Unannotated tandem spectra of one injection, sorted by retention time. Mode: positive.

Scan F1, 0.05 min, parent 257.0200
strong [33-100%]: 111.0892
medium [8-33%]: 140.0682	189.0324
weak [0-8%]: 109.9753

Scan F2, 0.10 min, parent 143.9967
strong [33-100%]: 84.9598
medium [8-33%]: 102.9701	120.0235	122.0191
weak [0-8%]: 97.0076	102.9482	120.9808	121.9661

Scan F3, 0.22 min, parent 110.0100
strong [33-100%]: 86.9927	100.0243	105.0032
medium [8-33%]: 68.9824	82.0138
weak [0-8%]: 83.0605	87.9933	93.0448	101.0249	106.0039

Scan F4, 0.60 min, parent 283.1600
strong [33-100%]: 67.0547	84.0809	100.0759	101.0596	183.0766	183.1143	246.8636

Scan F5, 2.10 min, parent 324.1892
strong [33-100%]: 324.1861
medium [8-33%]: 84.0811	306.2070
weak [0-8%]: 173.1222

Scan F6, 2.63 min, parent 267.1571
strong [33-100%]: 61.0836	85.9463	157.0604	159.1891

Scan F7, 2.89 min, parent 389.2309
strong [33-100%]: 389.2296
medium [8-33%]: 72.0809	116.1069	133.1333
weak [0-8%]: 84.0806	128.8997	220.2792

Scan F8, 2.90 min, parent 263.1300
strong [33-100%]: 70.0654	75.0469	91.0830	131.0869	173.8895	210.1477

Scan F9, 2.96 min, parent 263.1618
strong [33-100%]: 263.1609
weak [0-8%]: 70.0655	80.0309	86.9236

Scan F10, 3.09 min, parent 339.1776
strong [33-100%]: 339.1789
medium [8-33%]: 208.0603
weak [0-8%]: 55.0546	58.9267	84.0810	231.9746	250.8898	267.8703

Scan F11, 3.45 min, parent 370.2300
strong [33-100%]: 370.2256
medium [8-33%]: 84.0811	153.9997	327.1188

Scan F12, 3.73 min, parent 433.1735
strong [33-100%]: 433.1674
weak [0-8%]: 50.9897	159.0775

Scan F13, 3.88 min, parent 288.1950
strong [33-100%]: 188.1433	288.1954
medium [8-33%]: 55.0547	101.0596
weak [0-8%]: 83.0492

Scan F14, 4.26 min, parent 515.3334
strong [33-100%]: 515.3369
weak [0-8%]: 59.0577	87.9449	211.2392	231.8312	385.2174	417.2509

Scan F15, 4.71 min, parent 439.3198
strong [33-100%]: 81.0700	95.0855	105.0699	107.0854	109.1012	119.0854	121.1010	133.1010	145.1011	147.1167	159.1169	161.1322	173.1329	175.1477	187.1483	201.1637	203.1792	215.1796	439.3235
medium [8-33%]: 93.0699	123.1169	131.0856	135.1168	149.1327	157.1008	163.1481	177.1635	185.1320	189.1641	197.1314	199.1486	213.1629	219.1373	421.3118
weak [0-8%]: 91.0539	171.1160

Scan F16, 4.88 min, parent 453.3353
strong [33-100%]: 81.0700	95.0856	107.0853	109.1012	119.0855	121.1011	123.1168	131.0853	133.1011	135.1169	145.1011	147.1166	149.1325	159.1169	161.1322	173.1326	175.1476	187.1483	189.1637	191.1794	199.1481	201.1636	203.1794	453.3416
medium [8-33%]: 93.0701	105.0700	157.1013	163.1471	177.1640	185.1325	215.1796	217.1592	217.1958	243.2108	245.1533	411.2532

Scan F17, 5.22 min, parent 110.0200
strong [33-100%]: 87.0041
medium [8-33%]: 67.0546	77.9989	96.0093
weak [0-8%]: 72.9374	81.0701	86.0064

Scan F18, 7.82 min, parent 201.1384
strong [33-100%]: 201.1379
medium [8-33%]: 119.9571

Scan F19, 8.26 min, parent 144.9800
strong [33-100%]: 121.9660
medium [8-33%]: 62.9294	103.9555
weak [0-8%]: 144.9820

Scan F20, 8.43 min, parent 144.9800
strong [33-100%]: 121.9661
medium [8-33%]: 62.9294	103.9555
weak [0-8%]: 144.9827

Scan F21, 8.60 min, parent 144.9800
strong [33-100%]: 121.9660
medium [8-33%]: 62.9294	103.9555
weak [0-8%]: 144.9821

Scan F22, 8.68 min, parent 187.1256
strong [33-100%]: 88.0216	122.9645	187.1228
weak [0-8%]: 83.0854	145.9807

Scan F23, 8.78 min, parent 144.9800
strong [33-100%]: 121.9661
medium [8-33%]: 62.9294	103.9556
weak [0-8%]: 144.9817

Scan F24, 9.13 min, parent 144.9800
strong [33-100%]: 121.9661
medium [8-33%]: 62.9295	103.9556
weak [0-8%]: 120.9648	144.9821

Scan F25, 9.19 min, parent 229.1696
strong [33-100%]: 229.1697
weak [0-8%]: 54.0288

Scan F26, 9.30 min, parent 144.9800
strong [33-100%]: 121.9661
medium [8-33%]: 62.9294	103.9555
weak [0-8%]: 144.9821

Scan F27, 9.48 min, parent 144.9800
strong [33-100%]: 121.9661
medium [8-33%]: 62.9294	103.9555
weak [0-8%]: 120.9653	144.9819

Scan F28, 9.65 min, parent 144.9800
strong [33-100%]: 121.9661
medium [8-33%]: 62.9295	103.9554
weak [0-8%]: 120.9651

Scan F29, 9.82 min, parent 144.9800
strong [33-100%]: 121.9660
medium [8-33%]: 62.9294	103.9553
weak [0-8%]: 120.9647	144.9821

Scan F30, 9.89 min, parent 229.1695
strong [33-100%]: 229.1696
weak [0-8%]: 67.9972	109.0990	147.8072	173.8002

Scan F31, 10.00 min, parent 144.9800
strong [33-100%]: 121.9661
medium [8-33%]: 62.9294	103.9554
weak [0-8%]: 144.9824

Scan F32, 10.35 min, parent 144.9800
strong [33-100%]: 121.9660
medium [8-33%]: 62.9294	103.9553

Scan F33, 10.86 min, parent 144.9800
strong [33-100%]: 121.9661
medium [8-33%]: 62.9295	103.9553
weak [0-8%]: 144.9829

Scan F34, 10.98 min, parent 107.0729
strong [33-100%]: 107.0730
medium [8-33%]: 79.0541

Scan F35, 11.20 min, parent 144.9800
strong [33-100%]: 121.9662
medium [8-33%]: 62.9295	103.9557

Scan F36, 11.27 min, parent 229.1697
strong [33-100%]: 229.1698
weak [0-8%]: 51.1337	59.7325	69.2070	78.1570	98.7810

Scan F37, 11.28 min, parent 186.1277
strong [33-100%]: 186.1277
medium [8-33%]: 122.9645
weak [0-8%]: 56.2029	83.3251	85.5386

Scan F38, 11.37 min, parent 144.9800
strong [33-100%]: 121.9661
medium [8-33%]: 62.9294	103.9558
weak [0-8%]: 144.9819

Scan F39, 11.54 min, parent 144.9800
strong [33-100%]: 121.9660
medium [8-33%]: 62.9294	103.9554

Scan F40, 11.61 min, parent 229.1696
strong [33-100%]: 229.1697
weak [0-8%]: 55.9643	58.1456	82.4264	108.4936	131.7686

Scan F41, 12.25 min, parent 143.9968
strong [33-100%]: 84.9598	120.0236	121.9661	122.0192
medium [8-33%]: 62.9294	97.0076	102.9702	120.9652
weak [0-8%]: 102.9482	103.9556	120.9809

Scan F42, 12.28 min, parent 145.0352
strong [33-100%]: 121.9661	122.0192
medium [8-33%]: 62.9294	84.9598
weak [0-8%]: 97.0077	102.9703	103.9556	104.0084

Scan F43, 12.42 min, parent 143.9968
strong [33-100%]: 84.9598	122.0193
medium [8-33%]: 97.0075	102.9703	120.0236	121.9662
weak [0-8%]: 83.9298	102.9484	119.9512	120.9651	120.9810

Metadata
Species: Rattus norvegicus
MS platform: Q Exactive
Sample: method: C18 reverse phase, positive mode, Q Exactive; setting: site MI; extract: 50% MeOH; material: cecum
Study: CMI - SEED - Cecum Metabolomics
